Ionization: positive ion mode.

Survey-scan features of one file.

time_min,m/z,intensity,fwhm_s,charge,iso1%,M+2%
1.06,454.991,4.6e1,9,-,-,-
1.07,273.979,3.0e1,3,-,-,-
1.07,404.946,2.6e1,5,-,-,-
1.07,201.968,5.9e1,13,-,-,-
1.07,139.984,4.5e1,2,-,-,-
1.07,178.037,3.6e1,3,-,-,-
1.07,531.063,3.4e1,5,-,-,-
1.07,160.946,3.2e1,7,-,-,-
1.07,380.839,3.2e1,5,-,-,-
1.07,185.970,3.1e1,3,-,-,-
1.07,378.973,2.9e1,6,-,-,-
1.07,145.049,2.7e1,4,-,-,-
1.07,327.957,2.6e1,2,-,-,-
1.08,243.969,3.3e1,4,-,-,-
1.09,275.974,2.5e1,6,-,-,-
1.10,533.060,9.9e1,8,-,-,-
1.10,281.047,4.8e1,4,1,28,-
1.10,531.056,2.9e1,6,-,-,-
1.10,126.967,2.7e1,7,-,-,-
1.11,271.968,6.2e1,9,-,-,-
1.11,491.974,4.7e1,5,-,-,-
1.11,334.964,3.6e1,3,-,-,-
1.11,452.852,3.2e1,2,-,-,-
1.11,184.072,3.2e1,8,-,-,-
1.11,397.990,3.2e1,4,-,-,-
1.11,149.023,2.8e1,4,-,-,-
1.11,524.860,2.3e1,5,-,-,-
1.12,383.840,2.8e1,6,-,-,-
1.12,310.970,3.5e1,5,-,-,-
1.12,415.002,3.0e1,6,-,-,-
1.12,131.033,2.7e1,9,-,-,-
1.12,100.507,2.4e1,10,-,-,-
1.13,297.079,6.1e1,4,-,-,-
1.13,382.978,6.0e1,8,-,-,-
1.13,117.961,2.9e1,7,-,-,-
1.13,187.936,2.7e1,4,-,-,-
1.13,401.015,2.6e1,6,-,-,-
1.13,538.873,2.6e1,4,-,-,-
1.14,364.971,7.9e1,5,-,-,-
1.14,227.979,2.9e1,4,-,-,-
